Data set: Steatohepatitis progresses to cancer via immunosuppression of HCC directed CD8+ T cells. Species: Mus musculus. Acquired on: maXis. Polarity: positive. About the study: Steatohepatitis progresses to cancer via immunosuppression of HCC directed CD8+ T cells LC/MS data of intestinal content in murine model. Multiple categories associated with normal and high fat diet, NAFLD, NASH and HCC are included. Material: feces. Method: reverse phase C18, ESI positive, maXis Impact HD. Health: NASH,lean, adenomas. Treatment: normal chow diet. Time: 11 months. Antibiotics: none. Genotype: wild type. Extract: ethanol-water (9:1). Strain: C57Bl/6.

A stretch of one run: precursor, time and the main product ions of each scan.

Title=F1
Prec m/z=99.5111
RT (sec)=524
ProductMz  Relative intensity
77.9996  25
88.0031  46
90.9427  21
97.0085  100
$$$$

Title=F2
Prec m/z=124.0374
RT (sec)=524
ProductMz  Relative intensity
80.0488  3
101.9497  4
113.9616  5
114.9639  4
115.9602  3
116.9698  6
124.0374  100
$$$$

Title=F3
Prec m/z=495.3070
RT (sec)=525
ProductMz  Relative intensity
83.0844  6
95.0836  13
98.9828  28
109.0976  4
137.1284  5
149.1301  5
154.9751  4
155.0080  100
173.0182  30
174.0256  4
184.0708  5
199.1507  5
229.0432  49
247.0595  9
323.2822  4
340.8245  4
421.2725  8
451.3265  9
472.3274  4
476.3427  7
489.5837  4
495.3081  55
$$$$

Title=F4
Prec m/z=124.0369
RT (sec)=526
ProductMz  Relative intensity
105.0338  7
124.0390  100
$$$$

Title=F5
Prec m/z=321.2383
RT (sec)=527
ProductMz  Relative intensity
97.0255  6
100.0758  6
111.1114  7
139.9874  8
150.1024  6
189.0359  7
194.0169  6
203.1385  6
222.0516  6
232.1757  7
241.1513  6
253.7872  8
259.1385  7
259.1936  6
270.1418  9
271.1378  7
272.1152  6
300.1956  6
305.1381  6
313.9709  6
318.2036  14
321.2359  100
$$$$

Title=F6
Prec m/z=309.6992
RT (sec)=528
ProductMz  Relative intensity
97.9908  11
121.0971  9
123.1195  7
161.1325  27
163.1457  9
199.1524  8
219.1452  12
225.1573  11
230.1494  42
239.1528  83
243.1665  11
248.1589  46
257.1196  8
257.1602  37
258.1549  10
276.1287  7
295.6878  14
298.1912  100
298.6941  29
307.1954  23
307.6986  10
308.1909  14
$$$$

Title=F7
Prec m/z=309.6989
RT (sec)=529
ProductMz  Relative intensity
97.9908  8
131.0839  4
135.1139  5
145.0995  7
147.1128  4
149.1279  6
161.1292  5
230.1489  21
233.1481  4
239.1527  45
248.1590  18
257.1671  5
266.1672  9
279.2313  5
286.6823  12
287.1868  8
295.6861  11
298.1902  100
298.6911  38
299.1940  7
307.1956  21
307.6990  19
$$$$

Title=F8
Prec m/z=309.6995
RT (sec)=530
ProductMz  Relative intensity
97.9914  11
119.0837  8
163.1057  7
175.1479  10
230.1487  36
239.1536  69
248.1594  41
249.1613  7
251.1673  12
257.1632  10
266.1740  14
275.1766  8
286.6870  23
295.6859  12
296.1920  12
298.1908  100
298.6928  72
299.1930  26
300.1944  7
307.1971  51
307.6971  23
308.1905  7
$$$$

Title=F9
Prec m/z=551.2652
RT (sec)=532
ProductMz  Relative intensity
131.0657  7
339.2874  3
393.1990  3
396.1877  3
406.2121  3
407.2245  4
421.2054  4
423.2498  3
424.2559  3
435.2152  5
436.2265  5
449.1867  4
449.2307  4
479.1975  3
495.2731  3
496.2745  3
507.2381  3
508.2449  3
523.2629  11
524.2784  3
536.2495  5
551.2660  100
$$$$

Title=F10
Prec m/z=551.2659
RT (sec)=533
ProductMz  Relative intensity
131.0685  11
132.0699  3
184.0735  3
267.0552  4
393.1372  4
421.2364  3
423.2572  4
428.2774  3
435.2188  6
450.2515  4
451.2464  4
452.2572  5
476.2193  3
495.2718  10
496.2834  3
507.2405  4
508.2478  3
523.2639  16
524.2656  4
536.2305  4
548.3047  3
551.2626  100
$$$$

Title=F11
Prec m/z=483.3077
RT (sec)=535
ProductMz  Relative intensity
95.0844  5
98.9819  15
110.1032  4
135.1169  6
155.0074  100
173.0191  26
173.1284  4
204.1430  5
229.0091  5
229.0446  38
247.1693  5
311.2949  4
313.2739  5
316.7917  5
321.2702  6
404.1353  4
409.2723  6
439.3611  13
440.3685  8
473.1295  4
481.3399  8
483.3027  71
$$$$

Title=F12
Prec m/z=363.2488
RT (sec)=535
ProductMz  Relative intensity
110.1071  12
111.0796  6
120.0868  6
133.1018  11
158.9050  10
167.2104  10
175.0271  12
179.0627  9
212.9100  6
221.1131  6
222.9543  8
229.0685  7
240.1414  8
248.8024  9
284.8847  8
296.0626  8
341.1212  6
347.2603  9
353.2154  9
361.2292  16
361.3675  15
363.2486  100
$$$$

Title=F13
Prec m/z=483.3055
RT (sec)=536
ProductMz  Relative intensity
83.0852  8
95.0839  7
98.9825  16
124.9975  5
155.0083  100
165.1246  5
170.2138  6
173.0183  24
177.1050  5
178.1703  5
213.1585  5
229.0448  48
242.2117  6
263.1336  5
365.1985  5
409.2575  6
410.2002  5
410.2752  9
439.3603  7
480.4195  5
481.3561  6
483.3124  79
$$$$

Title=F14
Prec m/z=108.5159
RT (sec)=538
ProductMz  Relative intensity
77.9978  35
82.0138  42
87.0033  100
96.0095  79
98.0114  56
$$$$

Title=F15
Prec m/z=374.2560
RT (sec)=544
ProductMz  Relative intensity
83.0862  3
95.0845  4
99.0770  2
107.0822  3
109.0984  3
112.0293  10
121.0326  3
131.0016  38
136.1226  2
149.0088  12
161.1297  4
167.0233  8
197.1174  11
206.1220  5
215.1327  4
223.0471  7
263.2311  8
319.1885  15
337.2025  44
337.2701  5
338.2056  9
374.2553  100
$$$$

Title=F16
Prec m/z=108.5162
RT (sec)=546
ProductMz  Relative intensity
87.0016  100
96.0091  89
97.0150  44
$$$$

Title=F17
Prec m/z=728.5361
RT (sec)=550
ProductMz  Relative intensity
319.1938  4
337.2029  9
374.2568  41
374.7581  18
375.2603  6
377.2638  100
378.2674  18
551.3969  26
551.8978  18
552.4015  6
$$$$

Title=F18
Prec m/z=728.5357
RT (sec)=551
ProductMz  Relative intensity
337.2036  4
374.2562  20
374.7578  8
377.2642  100
378.2680  15
551.3947  9
551.8968  9
$$$$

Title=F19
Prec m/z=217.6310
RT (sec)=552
ProductMz  Relative intensity
82.9778  9
83.0811  7
95.0842  46
96.0859  12
109.1019  8
111.0792  6
111.1184  6
119.0835  6
123.9817  6
131.0020  70
133.1506  4
133.9229  8
149.0111  53
167.0235  10
176.1536  7
176.9552  7
189.1650  8
197.1159  100
204.0266  7
206.1223  97
$$$$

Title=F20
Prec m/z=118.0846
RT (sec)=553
ProductMz  Relative intensity
76.9342  6
100.0723  6
101.0586  6
118.0844  100
$$$$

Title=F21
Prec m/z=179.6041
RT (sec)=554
ProductMz  Relative intensity
79.0571  21
91.0556  8
93.0672  28
106.0477  8
121.0975  7
131.0834  8
137.9156  7
140.0879  10
149.1298  7
153.0950  10
159.0908  13
168.0965  81
177.1025  100
$$$$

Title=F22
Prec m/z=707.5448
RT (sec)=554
ProductMz  Relative intensity
135.1161  24
147.1100  20
247.1708  16
279.2312  90
297.2328  57
303.1262  16
313.2666  31
315.2507  67
333.2591  63
334.2661  40
337.1435  16
351.2537  16
355.2597  57
356.2671  18
357.2451  30
357.2811  100
358.2745  35
378.2671  21
689.5404  17
690.5234  20
705.4744  27
707.5387  49
$$$$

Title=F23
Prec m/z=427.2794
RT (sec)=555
ProductMz  Relative intensity
113.0624  8
125.0894  7
140.0422  8
146.0581  6
147.1183  6
152.9974  6
157.0849  5
161.0915  5
185.0881  5
219.1263  7
256.9153  6
286.1204  6
330.1191  5
385.7687  7
391.3334  5
395.2238  5
398.1662  6
402.1684  5
424.3551  5
425.2599  8
425.3215  14
427.2755  100
$$$$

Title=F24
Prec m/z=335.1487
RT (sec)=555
ProductMz  Relative intensity
140.9835  21
152.9931  15
154.0203  16
154.9990  18
156.9921  16
159.0050  15
163.0008  16
169.0282  27
175.9904  21
176.9923  16
184.9798  20
189.0036  57
197.0110  25
199.0063  24
201.0256  31
225.0380  59
231.0670  17
279.0827  24
312.1351  16
333.1324  23
333.1485  25
335.1497  100
$$$$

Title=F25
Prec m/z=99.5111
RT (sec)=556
ProductMz  Relative intensity
77.9990  22
87.0054  50
87.8982  20
88.0035  63
88.0194  23
93.0021  19
96.0078  23
97.0089  100
$$$$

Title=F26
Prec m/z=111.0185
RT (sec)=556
ProductMz  Relative intensity
82.9966  17
84.0044  13
84.0812  6
87.0032  61
88.0038  46
89.0008  31
96.0074  18
97.0072  100
98.0060  18
99.0131  56
99.1043  13
99.9189  8
100.0123  51
100.0312  11
101.0066  11
107.0227  12
$$$$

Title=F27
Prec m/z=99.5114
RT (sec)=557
ProductMz  Relative intensity
87.0060  20
88.0028  67
89.0020  13
97.0092  100
$$$$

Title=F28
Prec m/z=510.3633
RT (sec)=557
ProductMz  Relative intensity
133.0984  8
142.0240  100
145.0480  10
147.0792  7
173.1294  8
175.1446  7
201.1623  9
217.1940  7
245.2242  9
259.2448  6
337.2015  9
341.3031  49
342.1041  6
359.6634  6
365.3187  17
366.3149  7
369.3357  34
370.1084  6
370.3372  11
371.3508  8
423.3554  6
492.3404  8
$$$$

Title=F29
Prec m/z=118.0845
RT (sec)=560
ProductMz  Relative intensity
116.9700  8
117.0664  5
117.9579  21
118.0842  100
$$$$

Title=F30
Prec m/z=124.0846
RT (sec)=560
ProductMz  Relative intensity
80.0491  8
101.9476  8
113.9658  15
115.9602  12
124.0849  100
$$$$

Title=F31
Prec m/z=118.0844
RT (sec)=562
ProductMz  Relative intensity
76.9285  5
103.9395  3
118.0850  100
$$$$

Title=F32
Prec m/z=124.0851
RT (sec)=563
ProductMz  Relative intensity
84.9577  16
115.9495  4
116.9714  5
124.0852  100
$$$$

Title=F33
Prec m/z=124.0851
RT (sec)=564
ProductMz  Relative intensity
84.0517  7
96.0435  8
102.9706  11
112.9511  5
115.9400  5
115.9634  20
116.9699  5
124.0841  100
$$$$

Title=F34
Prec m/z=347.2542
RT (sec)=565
ProductMz  Relative intensity
132.9896  6
143.1029  7
151.9783  7
179.1400  4
180.8747  6
191.9674  8
240.1669  4
245.0580  6
250.1751  5
251.0441  3
259.9952  5
283.2547  7
286.8517  3
293.1223  6
295.1677  5
305.1504  8
305.2591  12
305.9251  4
319.3777  7
321.9067  6
323.0013  5
347.2498  100
$$$$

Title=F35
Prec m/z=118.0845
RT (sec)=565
ProductMz  Relative intensity
74.9529  4
94.9408  5
118.0845  100
$$$$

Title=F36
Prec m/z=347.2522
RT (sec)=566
ProductMz  Relative intensity
95.0865  7
112.0260  11
117.0741  9
125.1301  7
131.0003  16
210.0480  8
231.0450  8
231.0906  11
231.1404  11
243.0152  6
271.0626  9
274.2142  10
277.1828  9
297.1713  10
306.9062  9
313.2540  9
325.1179  7
326.2304  10
327.1666  7
336.2057  9
345.2313  7
347.2537  100
$$$$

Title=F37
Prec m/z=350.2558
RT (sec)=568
ProductMz  Relative intensity
93.0183  8
106.0688  6
112.0257  17
113.1291  7
116.9818  8
130.9993  31
137.0969  9
167.1008  11
226.1624  10
231.1436  21
239.2344  11
295.2026  9
307.2553  6
313.2724  14
314.2017  6
331.2104  11
331.2845  7
332.2813  9
334.3081  16
347.8840  5
348.2583  19
350.2558  100
$$$$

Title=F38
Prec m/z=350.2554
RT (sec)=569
ProductMz  Relative intensity
95.0876  42
112.0279  81
130.9995  42
148.9719  39
153.1421  39
178.1300  33
184.1145  33
189.0016  65
205.1213  40
223.0501  100
239.1622  40
242.1251  42
257.1593  31
282.2732  49
326.9511  56
327.1645  36
329.1625  44
330.2610  56
331.2157  47
342.1987  47
348.2530  81
348.7000  58
$$$$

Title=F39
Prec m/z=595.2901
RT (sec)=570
ProductMz  Relative intensity
86.0936  2
433.2004  3
434.2135  1
434.2661  1
435.2545  2
447.2164  3
448.2292  3
449.2264  3
462.2394  3
467.2695  2
507.2428  2
508.2785  2
510.3190  2
520.2487  2
521.2551  2
531.3026  2
535.2712  9
536.2722  2
566.2496  2
570.3264  4
580.2693  3
595.2917  100
$$$$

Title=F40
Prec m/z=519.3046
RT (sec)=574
ProductMz  Relative intensity
80.9482  2
97.1022  2
176.9925  14
184.0699  3
195.0019  6
221.1557  3
235.9875  2
251.0286  7
278.9333  2
330.7231  2
409.2650  2
427.2558  6
457.3109  2
473.2705  3
473.2939  3
474.3087  3
475.3163  10
506.3901  3
516.3409  16
517.2918  3
517.3480  5
519.3060  100
$$$$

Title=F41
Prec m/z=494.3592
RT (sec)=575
ProductMz  Relative intensity
83.0844  3
97.1006  4
98.9825  15
111.1164  3
155.0084  83
162.9057  3
173.0191  25
229.0439  38
322.3448  41
323.3474  14
340.3552  11
341.3592  3
420.3247  3
423.2835  11
424.2893  5
453.3359  4
476.3460  6
494.3605  100
$$$$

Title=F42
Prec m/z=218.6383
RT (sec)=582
ProductMz  Relative intensity
81.0706  23
83.0870  16
86.9790  6
95.0840  24
109.0984  17
112.9908  7
113.9915  9
130.9991  82
131.1732  6
148.0748  8
149.0089  64
150.0151  8
166.1633  9
167.0155  28
168.0241  7
174.0957  7
179.1750  8
183.0908  12
207.1312  100
216.1373  24
217.0986  23
217.1331  12
$$$$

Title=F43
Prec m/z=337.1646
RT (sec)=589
ProductMz  Relative intensity
140.9819  10
152.9908  12
154.9915  9
157.0112  14
174.9830  9
176.9873  9
179.0094  11
181.0304  13
185.0093  11
189.0052  25
193.0106  9
198.9969  16
201.0003  9
203.0165  13
209.0841  15
213.0440  12
225.0381  17
227.0353  13
229.0466  11
239.0555  21
292.2577  35
337.1640  100
$$$$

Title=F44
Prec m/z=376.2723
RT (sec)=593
ProductMz  Relative intensity
93.0720  7
97.0958  8
112.0266  9
131.0056  12
131.9995  5
149.0084  14
153.0054  5
155.0032  5
183.1208  5
219.0070  6
223.0494  13
227.2050  5
265.2456  9
321.2123  22
339.1845  9
339.2238  42
339.2861  9
340.2257  10
353.1823  5
357.3010  9
362.7007  6
376.2759  100
$$$$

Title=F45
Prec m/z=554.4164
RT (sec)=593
ProductMz  Relative intensity
89.0592  6
112.0258  8
125.1224  7
131.0694  13
145.0873  20
187.0104  7
197.0138  6
244.1593  7
267.0607  9
321.2095  7
339.2207  20
340.2180  9
376.2719  100
376.7726  31
377.2738  19
393.3206  6
395.2339  11
489.2445  6
513.1550  7
551.3537  9
552.2314  11
554.4226  22
$$$$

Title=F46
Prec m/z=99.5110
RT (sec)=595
ProductMz  Relative intensity
77.9990  40
78.9982  43
87.0025  94
88.0029  100
88.0214  55
$$$$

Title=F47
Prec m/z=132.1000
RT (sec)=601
ProductMz  Relative intensity
86.0958  100
87.1007  8
88.8665  7
89.0032  11
98.0088  11
111.0214  17
115.9682  6
120.0188  8
121.0242  9
132.1014  92
$$$$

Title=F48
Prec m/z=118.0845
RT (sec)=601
ProductMz  Relative intensity
94.9136  3
94.9419  4
98.9699  6
100.1131  5
112.9447  4
118.0848  100
$$$$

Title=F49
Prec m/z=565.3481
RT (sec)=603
ProductMz  Relative intensity
145.0835  100
146.0876  10
155.0093  6
281.0769  15
547.3369  15
548.3455  4
562.3231  3
$$$$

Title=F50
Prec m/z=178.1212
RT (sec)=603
ProductMz  Relative intensity
119.0457  33
120.9342  10
127.9405  6
128.9438  5
135.9256  13
136.9529  15
153.9590  9
153.9768  8
154.9301  8
155.0693  8
162.1040  11
178.1227  100
$$$$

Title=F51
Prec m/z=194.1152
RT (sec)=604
ProductMz  Relative intensity
127.1415  5
134.9763  10
135.0432  25
152.9743  7
154.9283  8
155.0634  9
163.9655  9
167.1156  5
172.9716  9
174.9592  5
177.1441  6
183.0429  5
194.1143  100
$$$$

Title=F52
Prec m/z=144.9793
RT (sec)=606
ProductMz  Relative intensity
85.0381  8
104.0466  15
117.9775  8
121.9632  100
123.9688  7
126.9638  6
127.9715  7
129.0703  5
131.9597  27
135.9716  9
144.9787  28
$$$$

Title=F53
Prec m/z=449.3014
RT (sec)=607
ProductMz  Relative intensity
95.0822  4
98.9832  14
109.1012  4
127.0125  20
154.9812  5
155.0082  45
175.1473  5
183.0372  100
184.0396  13
199.0366  7
199.0778  4
201.0486  30
249.2503  4
265.2498  4
323.2961  7
407.3624  5
413.0021  4
428.3588  4
429.3524  13
446.3870  7
446.4237  5
449.3030  55
$$$$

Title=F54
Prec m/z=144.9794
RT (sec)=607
ProductMz  Relative intensity
85.0392  9
99.0365  7
103.0465  9
104.0382  8
115.0547  12
117.9567  10
117.9793  9
119.9733  11
121.9638  100
123.9629  19
129.9433  9
131.9577  4
132.9519  11
133.9629  9
135.9442  8
144.9788  86
$$$$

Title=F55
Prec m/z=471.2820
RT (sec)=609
ProductMz  Relative intensity
87.0427  5
121.0120  7
137.1325  7
148.9933  9
202.0594  5
205.0797  5
225.1098  4
240.1167  5
257.2267  7
264.9490  8
283.2064  6
291.0702  5
318.1162  5
346.2255  7
364.9801  5
410.7095  7
411.2124  5
416.3377  5
468.3519  8
469.2349  7
469.3055  14
471.2828  100
$$$$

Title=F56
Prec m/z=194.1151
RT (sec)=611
ProductMz  Relative intensity
80.9458  8
109.0296  5
135.0436  28
135.1175  6
152.9416  9
154.9772  13
169.9723  7
177.0880  7
177.1586  6
194.1178  100
$$$$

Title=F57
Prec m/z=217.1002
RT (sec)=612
ProductMz  Relative intensity
98.9743  7
130.9915  8
133.9286  7
134.9252  6
147.0433  8
157.0133  10
167.1153  20
168.1119  12
176.1256  24
179.0710  12
181.0760  13
186.1204  21
195.1322  50
204.1361  100
217.1012  47
$$$$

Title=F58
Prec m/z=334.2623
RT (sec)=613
ProductMz  Relative intensity
84.0896  5
125.0354  5
136.1156  5
137.1272  5
149.0163  6
179.1351  6
185.1249  9
186.1210  10
195.1306  19
196.1335  6
199.8676  5
204.1374  20
223.1480  7
259.0943  6
277.1408  5
290.8848  5
309.8905  7
315.2841  7
332.2590  7
332.2993  6
332.3282  9
334.2581  100
$$$$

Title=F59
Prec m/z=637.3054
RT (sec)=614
ProductMz  Relative intensity
119.0813  2
147.1131  6
175.0134  2
227.0446  4
295.1089  2
337.0220  30
338.0185  2
393.0845  31
394.0843  3
469.1193  5
525.1788  16
526.1815  7
581.1424  2
581.2439  56
582.2404  14
583.2512  3
635.4819  3
637.3060  100
$$$$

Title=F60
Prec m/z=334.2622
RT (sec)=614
ProductMz  Relative intensity
91.0539  10
157.0938  11
179.1312  11
186.1212  9
188.1514  11
188.9661  14
195.0951  14
195.1205  14
204.1347  43
205.1309  15
206.9324  12
222.0784  10
246.9009  16
272.2074  9
276.0550  15
279.2295  11
281.1369  8
287.1884  9
309.1479  9
317.2179  10
332.3252  17
334.2605  100
$$$$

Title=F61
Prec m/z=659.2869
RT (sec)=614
ProductMz  Relative intensity
75.0467  2
85.1016  1
225.0460  1
259.9568  1
324.2370  1
342.7457  1
347.2517  1
398.1846  1
455.3091  1
551.3667  1
553.3356  1
581.2449  2
583.2464  2
588.2287  1
602.0629  1
637.3071  3
638.2924  4
639.3118  2
642.3163  2
657.4005  2
657.4604  2
659.2879  100
$$$$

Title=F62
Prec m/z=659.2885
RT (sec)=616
ProductMz  Relative intensity
86.0968  3
154.0925  4
165.0902  3
248.2236  5
263.1959  3
289.1796  4
298.2438  3
337.0201  3
351.2578  4
371.2456  3
413.3169  4
415.1880  3
428.3913  3
461.2295  3
462.8718  5
498.2992  4
630.4636  4
648.4521  4
655.1596  3
656.4185  4
657.3069  3
659.2865  100
$$$$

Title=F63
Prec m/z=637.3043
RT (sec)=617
ProductMz  Relative intensity
106.8818  8
149.0683  6
227.0520  9
230.0595  6
299.1955  8
335.2250  6
337.0203  26
378.7698  6
393.0893  15
441.3403  6
442.3337  8
458.7361  7
462.2339  6
493.2754  9
525.1850  10
527.1857  6
572.0292  6
581.2426  77
582.2398  20
634.4595  9
635.4921  43
637.3072  100
$$$$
